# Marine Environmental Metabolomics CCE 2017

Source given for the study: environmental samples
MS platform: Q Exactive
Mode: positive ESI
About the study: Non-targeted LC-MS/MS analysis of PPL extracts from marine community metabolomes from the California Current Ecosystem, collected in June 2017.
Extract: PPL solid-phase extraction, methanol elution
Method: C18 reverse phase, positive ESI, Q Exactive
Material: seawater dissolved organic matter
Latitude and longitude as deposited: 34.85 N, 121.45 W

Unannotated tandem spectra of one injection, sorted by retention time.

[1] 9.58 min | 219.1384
x:219.1384 abundance:100
x:201.1272 abundance:16
x:191.1431 abundance:10
x:187.1120 abundance:11
x:187.0755 abundance:8
x:177.0914 abundance:15
x:173.1329 abundance:53
x:173.0965 abundance:10
x:163.0755 abundance:9
x:159.1171 abundance:37
x:159.0808 abundance:36
x:145.1014 abundance:33
x:145.0648 abundance:12
x:131.0858 abundance:27
x:119.0856 abundance:13
x:117.0702 abundance:8
x:107.0854 abundance:10
x:105.0701 abundance:8

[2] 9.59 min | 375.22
x:375.2170 abundance:100
x:357.2076 abundance:27
x:357.1684 abundance:17
x:343.1916 abundance:19
x:343.1540 abundance:31
x:315.1582 abundance:40
x:297.1846 abundance:20
x:297.1484 abundance:26
x:283.1327 abundance:23
x:269.1544 abundance:17
x:255.1395 abundance:19
x:223.1125 abundance:16
x:213.1274 abundance:16
x:171.1165 abundance:20
x:157.1016 abundance:17
x:133.1014 abundance:15
x:121.1014 abundance:17
x:107.0856 abundance:20

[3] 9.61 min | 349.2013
x:349.2011 abundance:100
x:331.1904 abundance:56
x:317.1748 abundance:58
x:299.1638 abundance:41
x:289.1804 abundance:39
x:285.2200 abundance:35
x:271.1700 abundance:46
x:257.1542 abundance:50
x:243.1389 abundance:36
x:201.1284 abundance:41
x:173.1329 abundance:41
x:171.1176 abundance:38
x:159.1170 abundance:48
x:133.1017 abundance:37
x:119.0858 abundance:36
x:107.0856 abundance:39
x:95.0856 abundance:37
x:85.1014 abundance:82

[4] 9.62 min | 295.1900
x:295.1911 abundance:31
x:277.1796 abundance:13
x:239.1279 abundance:24
x:221.1175 abundance:100
x:217.1221 abundance:12
x:203.1069 abundance:29
x:193.1224 abundance:30
x:179.1061 abundance:12
x:175.1121 abundance:35
x:161.0965 abundance:22
x:147.1170 abundance:12
x:139.1119 abundance:20
x:133.1014 abundance:19
x:121.1014 abundance:13
x:119.0859 abundance:14
x:107.0856 abundance:10
x:101.0234 abundance:27
x:85.0286 abundance:59

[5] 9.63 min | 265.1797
x:265.1800 abundance:100
x:247.1695 abundance:16
x:233.1539 abundance:96
x:215.1435 abundance:20
x:205.1590 abundance:31
x:205.1230 abundance:15
x:191.1070 abundance:14
x:187.1484 abundance:15
x:173.1327 abundance:26
x:149.0966 abundance:12
x:145.1012 abundance:14
x:135.0806 abundance:15
x:133.1014 abundance:13
x:127.0756 abundance:12
x:123.0805 abundance:12
x:121.0650 abundance:14
x:109.1014 abundance:12
x:95.0493 abundance:29

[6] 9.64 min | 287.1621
x:287.1629 abundance:100
x:269.1544 abundance:12
x:241.1591 abundance:9
x:227.1432 abundance:14
x:227.1066 abundance:13
x:213.1273 abundance:8
x:213.0918 abundance:8
x:199.1116 abundance:8
x:185.1333 abundance:10
x:171.1170 abundance:10
x:159.1171 abundance:11
x:157.1015 abundance:7
x:145.1013 abundance:8
x:131.0857 abundance:7
x:119.0859 abundance:7
x:107.0854 abundance:7
x:95.0858 abundance:6
x:81.0702 abundance:6

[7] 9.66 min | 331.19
x:331.1904 abundance:100
x:313.1795 abundance:26
x:299.1640 abundance:19
x:285.1848 abundance:20
x:271.1677 abundance:17
x:271.1356 abundance:14
x:229.1232 abundance:10
x:225.1275 abundance:10
x:211.1127 abundance:14
x:197.1325 abundance:10
x:157.1021 abundance:10
x:147.1172 abundance:12
x:129.0547 abundance:10
x:119.0857 abundance:11
x:111.0444 abundance:15
x:107.0857 abundance:13
x:93.0703 abundance:11
x:81.0702 abundance:10

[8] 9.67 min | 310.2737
x:292.2633 abundance:61
x:257.2260 abundance:12
x:179.1797 abundance:16
x:145.1013 abundance:14
x:135.1170 abundance:19
x:133.1011 abundance:13
x:131.0860 abundance:14
x:123.1170 abundance:20
x:121.1013 abundance:18
x:119.0858 abundance:14
x:109.1014 abundance:20
x:107.0857 abundance:16
x:105.0701 abundance:14
x:95.0857 abundance:52
x:93.0701 abundance:16
x:86.0603 abundance:48
x:81.0701 abundance:100
x:79.0545 abundance:14

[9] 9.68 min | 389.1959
x:389.1942 abundance:100
x:371.2253 abundance:10
x:371.1853 abundance:8
x:357.1696 abundance:12
x:339.1590 abundance:9
x:329.1741 abundance:6
x:297.1488 abundance:6
x:223.1123 abundance:6
x:209.1329 abundance:7
x:187.1119 abundance:7
x:159.1172 abundance:6
x:145.1013 abundance:6
x:133.1013 abundance:7
x:119.0857 abundance:7
x:109.1015 abundance:6
x:107.0857 abundance:7
x:105.0701 abundance:6
x:95.0858 abundance:10

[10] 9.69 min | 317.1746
x:317.1741 abundance:100
x:299.2006 abundance:18
x:299.1642 abundance:19
x:285.1490 abundance:13
x:271.1700 abundance:11
x:257.1546 abundance:19
x:243.1391 abundance:11
x:239.1433 abundance:12
x:211.1484 abundance:11
x:211.1125 abundance:9
x:197.1326 abundance:13
x:183.1169 abundance:10
x:157.1019 abundance:10
x:145.1015 abundance:9
x:133.1010 abundance:11
x:119.0858 abundance:10
x:107.0859 abundance:11
x:105.0701 abundance:12

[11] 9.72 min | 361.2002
x:361.1996 abundance:100
x:343.1912 abundance:14
x:329.1747 abundance:15
x:311.1638 abundance:8
x:301.1798 abundance:14
x:287.1645 abundance:8
x:283.1693 abundance:13
x:269.1538 abundance:9
x:241.1235 abundance:8
x:227.1070 abundance:8
x:199.1119 abundance:8
x:183.1172 abundance:7
x:171.1172 abundance:12
x:159.1165 abundance:13
x:157.1015 abundance:9
x:119.0858 abundance:11
x:105.0698 abundance:8
x:93.0702 abundance:8

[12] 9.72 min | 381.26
x:381.2617 abundance:100
x:363.3199 abundance:3
x:349.1629 abundance:3
x:345.1680 abundance:3
x:271.1324 abundance:3
x:243.1383 abundance:3
x:173.0964 abundance:3
x:171.0632 abundance:5
x:159.1172 abundance:3
x:147.1165 abundance:4
x:145.0428 abundance:6
x:133.1014 abundance:4
x:129.0482 abundance:3
x:127.0367 abundance:3
x:119.0858 abundance:3
x:107.0856 abundance:3
x:95.0856 abundance:3
x:93.0700 abundance:3

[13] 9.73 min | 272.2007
x:272.2009 abundance:100
x:240.1958 abundance:1
x:215.1677 abundance:6
x:214.1593 abundance:29
x:199.1358 abundance:11
x:174.1280 abundance:20
x:158.0965 abundance:1

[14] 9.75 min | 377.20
x:359.1859 abundance:48
x:345.1702 abundance:100
x:317.1754 abundance:68
x:299.1636 abundance:69
x:285.1483 abundance:58
x:271.1693 abundance:47
x:267.1382 abundance:52
x:257.1534 abundance:55
x:241.1764 abundance:53
x:239.1438 abundance:53
x:225.1275 abundance:56
x:211.1487 abundance:48
x:171.1164 abundance:52
x:145.1017 abundance:52
x:119.0859 abundance:63
x:107.0860 abundance:52
x:105.0701 abundance:53
x:95.0854 abundance:58

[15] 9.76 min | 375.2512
x:375.2529 abundance:100
x:357.2079 abundance:3
x:343.1880 abundance:4
x:343.1542 abundance:4
x:315.1591 abundance:4
x:297.1854 abundance:3
x:297.1485 abundance:3
x:283.1705 abundance:3
x:283.1332 abundance:3
x:237.1283 abundance:3
x:223.1130 abundance:3
x:173.0967 abundance:3
x:171.1173 abundance:3
x:157.1020 abundance:3
x:145.1017 abundance:3
x:119.0857 abundance:3
x:109.0652 abundance:3
x:95.0856 abundance:3

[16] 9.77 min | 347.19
x:329.2136 abundance:58
x:329.1750 abundance:74
x:315.1588 abundance:100
x:301.1795 abundance:58
x:287.1645 abundance:77
x:269.1538 abundance:91
x:255.1385 abundance:78
x:227.1427 abundance:71
x:213.1279 abundance:69
x:171.1166 abundance:65
x:159.1169 abundance:63
x:157.1017 abundance:65
x:145.1014 abundance:53
x:133.1010 abundance:65
x:121.1012 abundance:64
x:119.0857 abundance:66
x:109.1015 abundance:51
x:81.0701 abundance:56

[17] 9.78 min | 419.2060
x:419.2051 abundance:100
x:401.2342 abundance:8
x:387.2187 abundance:6
x:387.1769 abundance:12
x:383.2230 abundance:6
x:359.1849 abundance:8
x:187.1121 abundance:7
x:157.1019 abundance:6
x:145.1015 abundance:7
x:133.1016 abundance:8
x:123.0807 abundance:8
x:121.1014 abundance:8
x:119.0858 abundance:7
x:109.1015 abundance:7
x:107.0857 abundance:7
x:105.0701 abundance:7
x:95.0856 abundance:8
x:93.0701 abundance:8

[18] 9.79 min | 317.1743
x:317.1736 abundance:100
x:299.2005 abundance:15
x:299.1641 abundance:17
x:285.1489 abundance:9
x:271.1696 abundance:12
x:257.1531 abundance:14
x:243.1382 abundance:9
x:239.1441 abundance:11
x:201.1283 abundance:10
x:197.1331 abundance:12
x:183.1173 abundance:11
x:169.1020 abundance:8
x:159.1176 abundance:9
x:153.0550 abundance:9
x:145.1016 abundance:10
x:119.0859 abundance:10
x:107.0858 abundance:12
x:95.0859 abundance:12

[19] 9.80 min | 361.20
x:361.2005 abundance:100
x:343.1916 abundance:18
x:329.1751 abundance:28
x:311.1642 abundance:17
x:301.1795 abundance:21
x:301.1426 abundance:14
x:283.1691 abundance:20
x:269.1537 abundance:20
x:255.1389 abundance:13
x:183.1170 abundance:16
x:171.1171 abundance:15
x:147.1172 abundance:12
x:145.1015 abundance:16
x:133.1014 abundance:12
x:119.0856 abundance:14
x:109.0652 abundance:13
x:107.0855 abundance:15
x:95.0859 abundance:14

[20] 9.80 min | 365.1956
x:365.1966 abundance:100
x:333.1707 abundance:15
x:305.1756 abundance:18
x:287.1655 abundance:16
x:273.1498 abundance:12
x:255.1385 abundance:16
x:227.1445 abundance:13
x:213.1292 abundance:13
x:161.0971 abundance:13
x:155.1070 abundance:16
x:145.1019 abundance:13
x:133.1020 abundance:12
x:121.1012 abundance:17
x:119.0857 abundance:14
x:109.0653 abundance:13
x:107.0858 abundance:17
x:95.0857 abundance:15
x:81.0704 abundance:12

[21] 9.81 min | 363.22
x:363.2166 abundance:100
x:345.2064 abundance:40
x:331.1907 abundance:44
x:331.1535 abundance:35
x:313.1794 abundance:50
x:285.1844 abundance:32
x:271.1650 abundance:34
x:271.1380 abundance:33
x:257.1552 abundance:28
x:229.1230 abundance:31
x:225.1283 abundance:28
x:145.1016 abundance:30
x:133.1014 abundance:30
x:119.0858 abundance:35
x:109.1015 abundance:26
x:107.0855 abundance:27
x:95.0859 abundance:27
x:81.0701 abundance:34

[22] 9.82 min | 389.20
x:357.2070 abundance:54
x:357.1693 abundance:100
x:339.1963 abundance:59
x:329.1746 abundance:57
x:269.1543 abundance:57
x:169.1010 abundance:72
x:161.0966 abundance:54
x:149.0963 abundance:55
x:147.1168 abundance:54
x:145.1014 abundance:66
x:133.1014 abundance:59
x:121.1008 abundance:68
x:119.0857 abundance:76
x:109.0649 abundance:55
x:107.0856 abundance:67
x:95.0855 abundance:65
x:93.0699 abundance:56
x:81.0702 abundance:56

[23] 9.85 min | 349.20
x:349.1996 abundance:100
x:331.1906 abundance:25
x:317.1751 abundance:41
x:299.1641 abundance:19
x:289.1800 abundance:21
x:285.1482 abundance:25
x:271.1696 abundance:36
x:257.1540 abundance:27
x:243.1372 abundance:18
x:239.1434 abundance:20
x:211.1481 abundance:17
x:161.0971 abundance:18
x:157.1014 abundance:19
x:145.1015 abundance:24
x:119.0855 abundance:18
x:109.1016 abundance:18
x:107.0856 abundance:22
x:95.0857 abundance:21

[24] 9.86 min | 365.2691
x:333.1690 abundance:31
x:329.2471 abundance:51
x:213.1281 abundance:31
x:185.1328 abundance:48
x:173.1327 abundance:78
x:171.1170 abundance:33
x:161.1325 abundance:39
x:159.1171 abundance:42
x:145.1016 abundance:39
x:131.0856 abundance:44
x:121.1012 abundance:34
x:119.0859 abundance:48
x:109.1016 abundance:46
x:107.0857 abundance:37
x:105.0699 abundance:38
x:97.1014 abundance:100
x:95.0858 abundance:49
x:93.0701 abundance:31

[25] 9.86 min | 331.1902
x:331.1898 abundance:100
x:313.1795 abundance:23
x:299.1636 abundance:16
x:285.1842 abundance:15
x:271.1686 abundance:24
x:271.1364 abundance:16
x:257.1526 abundance:12
x:253.1586 abundance:11
x:239.1434 abundance:16
x:231.1382 abundance:11
x:229.1228 abundance:11
x:211.1127 abundance:11
x:197.1324 abundance:14
x:159.1170 abundance:10
x:133.1012 abundance:13
x:107.0856 abundance:12
x:95.0858 abundance:13
x:81.0701 abundance:11

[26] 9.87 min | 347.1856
x:347.1839 abundance:100
x:329.2116 abundance:13
x:329.1751 abundance:12
x:315.1965 abundance:18
x:315.1586 abundance:24
x:287.1639 abundance:15
x:269.1539 abundance:15
x:255.1375 abundance:13
x:227.1438 abundance:14
x:185.1328 abundance:14
x:173.1330 abundance:12
x:171.1174 abundance:12
x:159.1169 abundance:15
x:157.1013 abundance:14
x:121.1013 abundance:12
x:119.0854 abundance:15
x:109.1011 abundance:13
x:95.0854 abundance:13

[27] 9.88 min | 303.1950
x:303.1952 abundance:100
x:285.1849 abundance:24
x:271.1339 abundance:12
x:257.1904 abundance:9
x:243.1383 abundance:16
x:229.1590 abundance:9
x:229.1226 abundance:13
x:197.1331 abundance:10
x:189.1281 abundance:11
x:183.1172 abundance:13
x:173.1327 abundance:10
x:161.0962 abundance:10
x:159.1173 abundance:9
x:151.0757 abundance:13
x:123.0807 abundance:15
x:119.0858 abundance:11
x:107.0860 abundance:9
x:95.0856 abundance:13

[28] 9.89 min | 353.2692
x:317.2473 abundance:67
x:299.2367 abundance:72
x:287.2367 abundance:100
x:187.1481 abundance:51
x:185.1325 abundance:50
x:175.1489 abundance:49
x:173.1328 abundance:67
x:159.1167 abundance:66
x:157.1015 abundance:52
x:145.1015 abundance:61
x:133.1014 abundance:57
x:121.1014 abundance:57
x:119.0858 abundance:82
x:109.1015 abundance:66
x:107.0858 abundance:80
x:105.0702 abundance:47
x:95.0856 abundance:73
x:81.0702 abundance:47

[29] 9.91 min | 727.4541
x:727.4595 abundance:60
x:695.4285 abundance:100
x:677.4177 abundance:27
x:659.4077 abundance:8
x:641.4019 abundance:5
x:513.3465 abundance:5
x:405.2766 abundance:5
x:387.2638 abundance:7

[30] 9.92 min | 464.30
x:446.2908 abundance:62
x:428.2803 abundance:100
x:346.2390 abundance:39
x:300.2689 abundance:29
x:241.1957 abundance:27
x:185.1329 abundance:29
x:173.1327 abundance:23
x:171.1170 abundance:37
x:159.1172 abundance:36
x:151.1120 abundance:63
x:147.1169 abundance:28
x:145.1017 abundance:23
x:135.1171 abundance:42
x:133.1012 abundance:22
x:121.1012 abundance:37
x:109.1014 abundance:56
x:107.0856 abundance:34
x:106.0501 abundance:28

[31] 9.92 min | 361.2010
x:361.1996 abundance:100
x:343.1926 abundance:13
x:329.1754 abundance:21
x:315.1952 abundance:10
x:301.1798 abundance:16
x:287.1665 abundance:11
x:283.1696 abundance:19
x:269.1538 abundance:15
x:223.1483 abundance:10
x:183.1172 abundance:10
x:171.1167 abundance:11
x:135.0805 abundance:13
x:121.1009 abundance:12
x:119.0856 abundance:13
x:109.1011 abundance:11
x:107.0859 abundance:12
x:93.0699 abundance:10
x:81.0702 abundance:10

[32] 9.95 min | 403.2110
x:403.2097 abundance:100
x:385.2384 abundance:6
x:371.1867 abundance:8
x:343.1914 abundance:6
x:283.1690 abundance:5
x:209.1330 abundance:5
x:161.0962 abundance:6
x:157.1014 abundance:6
x:149.0964 abundance:6
x:145.1015 abundance:6
x:135.0805 abundance:6
x:133.1016 abundance:7
x:121.1014 abundance:7
x:119.0859 abundance:7
x:107.0856 abundance:6
x:105.0702 abundance:7
x:95.0857 abundance:7
x:81.0703 abundance:7

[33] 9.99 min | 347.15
x:347.1474 abundance:100
x:329.2107 abundance:77
x:315.1960 abundance:59
x:315.1589 abundance:74
x:269.1537 abundance:66
x:255.1382 abundance:64
x:245.1154 abundance:62
x:227.1435 abundance:55
x:195.1178 abundance:50
x:171.1171 abundance:51
x:157.1015 abundance:59
x:145.1012 abundance:75
x:133.1019 abundance:54
x:121.1012 abundance:60
x:119.0858 abundance:70
x:107.0857 abundance:52
x:95.0857 abundance:55
x:81.0701 abundance:53

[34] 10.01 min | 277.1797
x:277.1798 abundance:6
x:259.1694 abundance:7
x:221.1176 abundance:49
x:203.1068 abundance:21
x:165.0549 abundance:100
x:147.0443 abundance:76

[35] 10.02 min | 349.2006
x:349.1992 abundance:100
x:331.2272 abundance:23
x:331.1898 abundance:25
x:317.1747 abundance:34
x:313.2163 abundance:23
x:299.1642 abundance:22
x:271.1705 abundance:23
x:257.1536 abundance:23
x:243.1381 abundance:21
x:211.1486 abundance:23
x:159.1175 abundance:24
x:133.1012 abundance:23
x:121.1017 abundance:22
x:119.0853 abundance:24
x:109.1014 abundance:21
x:107.0856 abundance:22
x:95.0857 abundance:24
x:81.0701 abundance:21

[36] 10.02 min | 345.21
x:345.2057 abundance:100
x:327.1953 abundance:22
x:313.1794 abundance:21
x:299.1997 abundance:13
x:295.1692 abundance:12
x:285.1849 abundance:22
x:285.1488 abundance:15
x:267.1382 abundance:10
x:239.1436 abundance:10
x:159.1169 abundance:11
x:145.1012 abundance:10
x:135.0804 abundance:10
x:119.0857 abundance:14
x:109.1012 abundance:11
x:107.0857 abundance:12
x:105.0702 abundance:11
x:95.0857 abundance:11
x:81.0701 abundance:13

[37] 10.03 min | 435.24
x:435.2419 abundance:100
x:403.2532 abundance:24
x:399.2175 abundance:15
x:233.1154 abundance:17
x:171.1174 abundance:14
x:149.0964 abundance:14
x:147.1168 abundance:14
x:145.1013 abundance:16
x:133.1015 abundance:16
x:121.1013 abundance:20
x:119.0858 abundance:19
x:112.1123 abundance:16
x:109.1013 abundance:17
x:109.0651 abundance:15
x:107.0856 abundance:19
x:105.0701 abundance:14
x:95.0857 abundance:18
x:95.0493 abundance:14

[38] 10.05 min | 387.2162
x:387.2151 abundance:100
x:369.2057 abundance:9
x:355.1903 abundance:9
x:349.1985 abundance:6
x:341.2107 abundance:8
x:327.1955 abundance:6
x:309.1843 abundance:7
x:295.1683 abundance:5
x:267.1745 abundance:5
x:173.0967 abundance:6
x:161.0965 abundance:6
x:133.1014 abundance:5
x:123.0805 abundance:5
x:121.1013 abundance:6
x:119.0855 abundance:6
x:109.0651 abundance:7
x:95.0858 abundance:8
x:81.0701 abundance:5

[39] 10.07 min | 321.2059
x:321.2059 abundance:100
x:303.1949 abundance:12
x:289.1795 abundance:23
x:271.1692 abundance:13
x:219.1384 abundance:61
x:201.1277 abundance:11
x:193.1589 abundance:18
x:191.1432 abundance:27
x:175.1482 abundance:18
x:173.1328 abundance:14
x:165.0917 abundance:16
x:159.1172 abundance:10
x:155.1073 abundance:13
x:147.1167 abundance:10
x:133.1015 abundance:13
x:119.0857 abundance:15
x:107.0859 abundance:13
x:97.0285 abundance:14

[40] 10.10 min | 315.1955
x:315.1953 abundance:100
x:297.1849 abundance:20
x:283.1689 abundance:15
x:283.1328 abundance:11
x:269.1905 abundance:15
x:255.1740 abundance:11
x:255.1377 abundance:12
x:241.1592 abundance:14
x:241.1231 abundance:14
x:227.1440 abundance:12
x:213.1277 abundance:12
x:187.1118 abundance:11
x:173.0966 abundance:11
x:171.1168 abundance:12
x:119.0857 abundance:12
x:109.1013 abundance:16
x:107.0856 abundance:12
x:95.0855 abundance:12

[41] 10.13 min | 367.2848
x:331.2630 abundance:100
x:313.2519 abundance:77
x:301.2516 abundance:69
x:187.1488 abundance:64
x:185.1335 abundance:55
x:173.1326 abundance:85
x:161.1331 abundance:74
x:159.1175 abundance:74
x:157.1007 abundance:53
x:147.1171 abundance:52
x:145.1014 abundance:66
x:121.1015 abundance:56
x:119.0860 abundance:73
x:109.1013 abundance:62
x:105.0700 abundance:66
x:95.0858 abundance:60
x:93.0701 abundance:55
x:81.0699 abundance:59

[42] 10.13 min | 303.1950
x:303.1951 abundance:100
x:285.1848 abundance:34
x:275.2011 abundance:24
x:271.1692 abundance:29
x:257.1903 abundance:36
x:243.1747 abundance:31
x:243.1377 abundance:23
x:229.1596 abundance:20
x:191.1071 abundance:34
x:183.1171 abundance:19
x:173.0970 abundance:27
x:171.1170 abundance:25
x:163.1120 abundance:25
x:149.0962 abundance:18
x:145.1015 abundance:19
x:121.1014 abundance:87
x:119.0859 abundance:23
x:109.1014 abundance:19

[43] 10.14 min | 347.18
x:347.1837 abundance:100
x:329.2121 abundance:8
x:315.1955 abundance:9
x:315.1584 abundance:13
x:297.1846 abundance:6
x:287.2004 abundance:11
x:287.1642 abundance:7
x:255.1383 abundance:7
x:171.1173 abundance:7
x:159.1172 abundance:6
x:145.1019 abundance:7
x:133.1014 abundance:8
x:121.1013 abundance:6
x:109.1016 abundance:7
x:107.0858 abundance:10
x:95.0856 abundance:7
x:93.0702 abundance:7
x:81.0702 abundance:8

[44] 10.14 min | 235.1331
x:235.1332 abundance:40
x:217.1229 abundance:100
x:189.1278 abundance:5
x:188.0832 abundance:5
x:179.0706 abundance:6
x:175.1482 abundance:4
x:175.1121 abundance:8
x:175.0757 abundance:14
x:147.1171 abundance:4
x:147.0808 abundance:6
x:133.0650 abundance:4
x:119.0858 abundance:6

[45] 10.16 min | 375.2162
x:375.2152 abundance:100
x:357.2078 abundance:12
x:343.1901 abundance:26
x:315.1961 abundance:15
x:241.1225 abundance:11
x:223.1490 abundance:13
x:171.1166 abundance:11
x:159.1173 abundance:12
x:145.1011 abundance:13
x:133.1015 abundance:12
x:121.1014 abundance:11
x:119.0858 abundance:18
x:109.1010 abundance:17
x:107.0859 abundance:12
x:105.0701 abundance:13
x:95.0858 abundance:13
x:93.0703 abundance:11
x:81.0702 abundance:14

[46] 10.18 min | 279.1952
x:279.1960 abundance:38
x:261.1851 abundance:12
x:247.1697 abundance:73
x:247.1334 abundance:41
x:229.1588 abundance:16
x:219.1747 abundance:61
x:219.1389 abundance:26
x:205.1226 abundance:100
x:201.1642 abundance:25
x:187.1118 abundance:13
x:173.1327 abundance:12
x:163.1118 abundance:19
x:159.1172 abundance:26
x:149.0237 abundance:21
x:145.1013 abundance:22
x:109.1010 abundance:14
x:107.0855 abundance:14
x:95.0857 abundance:15

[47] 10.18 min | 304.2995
x:304.2997 abundance:100
x:212.2376 abundance:25
x:91.0544 abundance:43

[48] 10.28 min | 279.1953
x:279.1958 abundance:22
x:247.1695 abundance:100
x:247.1344 abundance:10
x:229.1595 abundance:18
x:219.1746 abundance:80
x:219.1400 abundance:23
x:205.1230 abundance:11
x:201.1640 abundance:19
x:191.1069 abundance:10
x:187.1121 abundance:11
x:163.1122 abundance:10
x:159.1171 abundance:21
x:149.0964 abundance:10
x:149.0235 abundance:14
x:145.1015 abundance:16
x:121.1014 abundance:10
x:95.0856 abundance:11
x:81.0701 abundance:10

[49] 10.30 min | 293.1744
x:293.1747 abundance:25
x:275.2006 abundance:18
x:261.1496 abundance:26
x:233.1544 abundance:24
x:219.1385 abundance:100
x:187.1126 abundance:20
x:173.1331 abundance:23
x:159.1166 abundance:25
x:133.1015 abundance:18
x:131.0860 abundance:20
x:123.0810 abundance:17
x:121.0652 abundance:20
x:119.0858 abundance:19
x:109.1013 abundance:22
x:107.0857 abundance:21
x:105.0702 abundance:21
x:95.0857 abundance:21
x:93.0701 abundance:18

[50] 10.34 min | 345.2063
x:345.2050 abundance:100
x:327.1958 abundance:10
x:313.1791 abundance:20
x:299.2008 abundance:8
x:295.1675 abundance:9
x:293.0471 abundance:9
x:285.1847 abundance:11
x:271.1695 abundance:12
x:267.1745 abundance:9
x:211.1494 abundance:7
x:171.1171 abundance:7
x:133.1015 abundance:9
x:119.0858 abundance:8
x:107.0859 abundance:6
x:105.0700 abundance:8
x:95.0857 abundance:7
x:93.0701 abundance:6
x:81.0702 abundance:8

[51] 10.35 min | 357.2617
x:357.2618 abundance:100
x:316.0634 abundance:15
x:296.2948 abundance:5
x:293.0471 abundance:100
x:275.0364 abundance:28
x:251.0368 abundance:27
x:233.0264 abundance:57

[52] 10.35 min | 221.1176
x:221.1176 abundance:79
x:203.1068 abundance:24
x:179.1069 abundance:57
x:175.1120 abundance:23
x:165.0549 abundance:71
x:161.0964 abundance:100
x:137.0599 abundance:10

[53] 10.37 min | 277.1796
x:277.1800 abundance:7
x:221.1178 abundance:58
x:219.1385 abundance:10
x:203.1070 abundance:70
x:179.1070 abundance:14
x:175.1121 abundance:25
x:165.0549 abundance:23
x:163.0757 abundance:7
x:161.0965 abundance:100
x:151.1120 abundance:17

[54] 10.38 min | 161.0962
x:161.0964 abundance:100
x:146.0727 abundance:7
x:143.0857 abundance:5
x:133.1014 abundance:28
x:133.0648 abundance:3
x:131.0861 abundance:2
x:128.0625 abundance:2
x:119.0857 abundance:11
x:117.0700 abundance:1
x:105.0701 abundance:28
x:93.0700 abundance:1
x:91.0543 abundance:8
x:86.9373 abundance:1
x:82.0875 abundance:1

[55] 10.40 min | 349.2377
x:349.2370 abundance:40
x:225.1120 abundance:34
x:207.1015 abundance:33
x:189.0912 abundance:38
x:161.0964 abundance:63
x:151.1123 abundance:26
x:147.0806 abundance:23
x:145.1017 abundance:21
x:135.1169 abundance:24
x:133.1015 abundance:61
x:123.1170 abundance:28
x:119.0856 abundance:27
x:109.1014 abundance:100
x:107.0857 abundance:22
x:95.0855 abundance:22
x:93.0702 abundance:23
x:83.0495 abundance:20
x:81.0701 abundance:21

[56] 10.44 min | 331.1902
x:331.1893 abundance:100
x:299.2003 abundance:23
x:299.1641 abundance:32
x:271.1691 abundance:31
x:239.1439 abundance:23
x:225.1281 abundance:22
x:170.1079 abundance:36
x:169.1033 abundance:28
x:145.1015 abundance:23
x:129.0548 abundance:26
x:119.0856 abundance:21
x:111.0439 abundance:24
x:109.1016 abundance:24
x:107.0858 abundance:21
x:105.0701 abundance:20
x:101.0596 abundance:27
x:95.0856 abundance:23
x:81.0702 abundance:20

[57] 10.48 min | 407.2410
x:407.2414 abundance:100
x:371.1840 abundance:13
x:173.0962 abundance:12
x:171.1172 abundance:7
x:169.1015 abundance:7
x:159.1177 abundance:13
x:157.1017 abundance:13
x:149.0969 abundance:7
x:147.1173 abundance:14
x:145.1015 abundance:8
x:133.1017 abundance:12
x:121.1014 abundance:16
x:119.0857 abundance:15
x:109.0650 abundance:7
x:107.0857 abundance:15
x:95.0858 abundance:16
x:93.0702 abundance:14
x:81.0702 abundance:18

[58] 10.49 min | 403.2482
x:403.2468 abundance:47
x:385.2386 abundance:19
x:213.1121 abundance:14
x:195.1017 abundance:19
x:177.0913 abundance:14
x:169.0867 abundance:31
x:161.1328 abundance:49
x:151.0756 abundance:23
x:149.0963 abundance:21
x:137.0961 abundance:24
x:133.1013 abundance:100
x:131.0855 abundance:16
x:119.0857 abundance:18
x:109.1013 abundance:22
x:107.0856 abundance:20
x:105.0701 abundance:19
x:95.0856 abundance:67
x:79.0545 abundance:13

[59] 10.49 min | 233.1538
x:233.1540 abundance:100
x:215.1432 abundance:4
x:187.1484 abundance:4
x:177.0911 abundance:5
x:173.1326 abundance:3
x:145.1014 abundance:3
x:123.1168 abundance:4
x:111.0442 abundance:4
x:109.0286 abundance:70

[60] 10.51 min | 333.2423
x:315.2315 abundance:29
x:297.2208 abundance:17
x:201.1278 abundance:14
x:195.1170 abundance:11
x:185.1328 abundance:23
x:183.1170 abundance:14
x:173.1329 abundance:15
x:171.1170 abundance:20
x:159.1172 abundance:51
x:157.1016 abundance:17
x:145.1015 abundance:13
x:143.0858 abundance:19
x:133.1014 abundance:13
x:119.0858 abundance:17
x:105.0700 abundance:13
x:95.0858 abundance:15
x:85.1014 abundance:100
x:81.0701 abundance:14

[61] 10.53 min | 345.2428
x:345.2435 abundance:80
x:327.2325 abundance:36
x:313.1806 abundance:24
x:285.1850 abundance:24
x:201.1274 abundance:30
x:183.1170 abundance:27
x:173.1329 abundance:32
x:171.1169 abundance:27
x:159.1173 abundance:70
x:157.1017 abundance:23
x:143.0859 abundance:23
x:133.1014 abundance:22
x:119.0856 abundance:23
x:109.1014 abundance:29
x:97.1014 abundance:100
x:95.0856 abundance:32
x:93.0701 abundance:26
x:81.0702 abundance:21

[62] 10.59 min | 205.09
x:154.9904 abundance:7
x:149.0236 abundance:100
x:131.9745 abundance:21
x:113.9639 abundance:33

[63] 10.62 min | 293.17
x:261.1486 abundance:96
x:233.1540 abundance:88
x:219.1387 abundance:4
x:191.1067 abundance:17
x:129.0547 abundance:100
x:107.0859 abundance:4
x:101.0599 abundance:80

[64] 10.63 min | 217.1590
x:217.1591 abundance:100
x:199.1483 abundance:13
x:184.1249 abundance:2
x:175.1486 abundance:2
x:175.1120 abundance:1
x:173.1325 abundance:3
x:171.1170 abundance:15
x:170.1093 abundance:2
x:161.0963 abundance:3
x:159.1170 abundance:3
x:157.1014 abundance:5
x:156.0939 abundance:1
x:143.0857 abundance:1
x:133.1013 abundance:3
x:119.0857 abundance:2
x:90.9766 abundance:1
x:80.9481 abundance:2

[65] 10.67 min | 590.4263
x:573.4023 abundance:20
x:447.2599 abundance:12
x:335.2580 abundance:11
x:291.2315 abundance:38
x:247.2056 abundance:25
x:177.1130 abundance:20
x:165.0912 abundance:17
x:163.1118 abundance:6
x:149.0968 abundance:5
x:147.0810 abundance:14
x:135.0807 abundance:8
x:133.0861 abundance:77
x:131.0707 abundance:5
x:121.0652 abundance:32
x:109.1016 abundance:5
x:89.0599 abundance:100
x:87.0442 abundance:11
x:85.1014 abundance:17

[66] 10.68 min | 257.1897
x:257.1901 abundance:53
x:215.1797 abundance:26
x:201.1275 abundance:17
x:187.1483 abundance:12
x:183.1170 abundance:10
x:173.1327 abundance:100
x:171.1170 abundance:16
x:161.1327 abundance:27
x:159.1171 abundance:16
x:145.1013 abundance:32
x:135.1169 abundance:43
x:133.1013 abundance:35
x:131.0857 abundance:46
x:123.0805 abundance:22
x:119.0857 abundance:11
x:107.0856 abundance:12
x:105.0700 abundance:19
x:95.0856 abundance:17

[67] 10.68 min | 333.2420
x:333.2390 abundance:33
x:315.2315 abundance:65
x:301.1793 abundance:40
x:297.2213 abundance:35
x:199.1480 abundance:39
x:197.1329 abundance:32
x:185.1330 abundance:55
x:173.1329 abundance:100
x:171.1172 abundance:41
x:159.1170 abundance:36
x:157.1018 abundance:43
x:145.1013 abundance:38
x:122.9788 abundance:39
x:121.1014 abundance:35
x:119.0857 abundance:53
x:107.0859 abundance:35
x:104.9682 abundance:43
x:95.0856 abundance:40

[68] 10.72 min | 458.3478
x:447.3507 abundance:8
x:441.3213 abundance:33
x:315.1805 abundance:98
x:291.2308 abundance:21
x:247.2044 abundance:19
x:222.0403 abundance:8
x:209.1175 abundance:23
x:177.1126 abundance:10
x:165.0912 abundance:61
x:149.0963 abundance:9
x:147.0807 abundance:14
x:133.0862 abundance:66
x:121.0650 abundance:87
x:109.1014 abundance:10
x:95.0857 abundance:8
x:93.0701 abundance:10
x:89.0599 abundance:100
x:85.1013 abundance:31

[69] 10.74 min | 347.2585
x:347.2582 abundance:29
x:329.2475 abundance:43
x:311.2363 abundance:34
x:201.1277 abundance:23
x:195.1168 abundance:19
x:185.1328 abundance:37
x:183.1170 abundance:24
x:173.1328 abundance:29
x:171.1169 abundance:34
x:159.1171 abundance:100
x:157.1016 abundance:30
x:143.0858 abundance:29
x:133.1013 abundance:18
x:131.0856 abundance:22
x:119.0858 abundance:25
x:109.1013 abundance:25
x:105.0700 abundance:26
x:97.1013 abundance:18

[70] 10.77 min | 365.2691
x:329.2480 abundance:40
x:311.2370 abundance:21
x:273.1848 abundance:19
x:199.1482 abundance:24
x:197.1330 abundance:27
x:185.1328 abundance:34
x:173.1327 abundance:63
x:171.1169 abundance:21
x:159.1172 abundance:34
x:157.1015 abundance:26
x:145.1018 abundance:26
x:133.1009 abundance:26
x:121.1010 abundance:23
x:119.0858 abundance:23
x:107.0859 abundance:25
x:105.0699 abundance:18
x:95.0857 abundance:22
x:85.1014 abundance:100

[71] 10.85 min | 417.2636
x:417.2684 abundance:100
x:385.2369 abundance:18
x:209.1172 abundance:28
x:183.1170 abundance:12
x:183.1015 abundance:19
x:177.0913 abundance:23
x:157.1016 abundance:12
x:149.0963 abundance:24
x:147.0807 abundance:12
x:145.1013 abundance:11
x:133.1016 abundance:26
x:131.0857 abundance:31
x:119.0859 abundance:24
x:109.1013 abundance:21
x:107.0856 abundance:38
x:105.0703 abundance:23
x:95.0856 abundance:22
x:91.0542 abundance:11

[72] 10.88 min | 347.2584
x:347.2593 abundance:14
x:329.2476 abundance:22
x:311.2375 abundance:12
x:199.1488 abundance:12
x:197.1331 abundance:11
x:185.1327 abundance:20
x:183.1172 abundance:8
x:173.1328 abundance:45
x:171.1167 abundance:11
x:157.1016 abundance:16
x:145.1015 abundance:11
x:133.1015 abundance:9
x:131.0856 abundance:10
x:119.0858 abundance:12
x:107.0857 abundance:10
x:105.0699 abundance:8
x:95.0856 abundance:12
x:85.1014 abundance:100

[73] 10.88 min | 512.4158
x:495.3893 abundance:21
x:327.2017 abundance:16
x:301.2741 abundance:9
x:257.2482 abundance:10
x:177.1125 abundance:21
x:172.1329 abundance:4
x:170.1179 abundance:26
x:156.1753 abundance:5
x:133.0860 abundance:73
x:117.0913 abundance:5
x:97.1014 abundance:10
x:95.0857 abundance:10
x:89.0598 abundance:100
x:85.1013 abundance:19

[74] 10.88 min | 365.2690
x:329.2477 abundance:27
x:311.2367 abundance:12
x:217.1594 abundance:11
x:215.1439 abundance:8
x:199.1483 abundance:10
x:197.1327 abundance:9
x:187.1484 abundance:9
x:185.1327 abundance:20
x:173.1328 abundance:100
x:171.1169 abundance:11
x:157.1015 abundance:11
x:147.1168 abundance:8
x:145.1014 abundance:9
x:133.1012 abundance:8
x:131.0857 abundance:11
x:119.0859 abundance:12
x:107.0856 abundance:8
x:85.1014 abundance:84
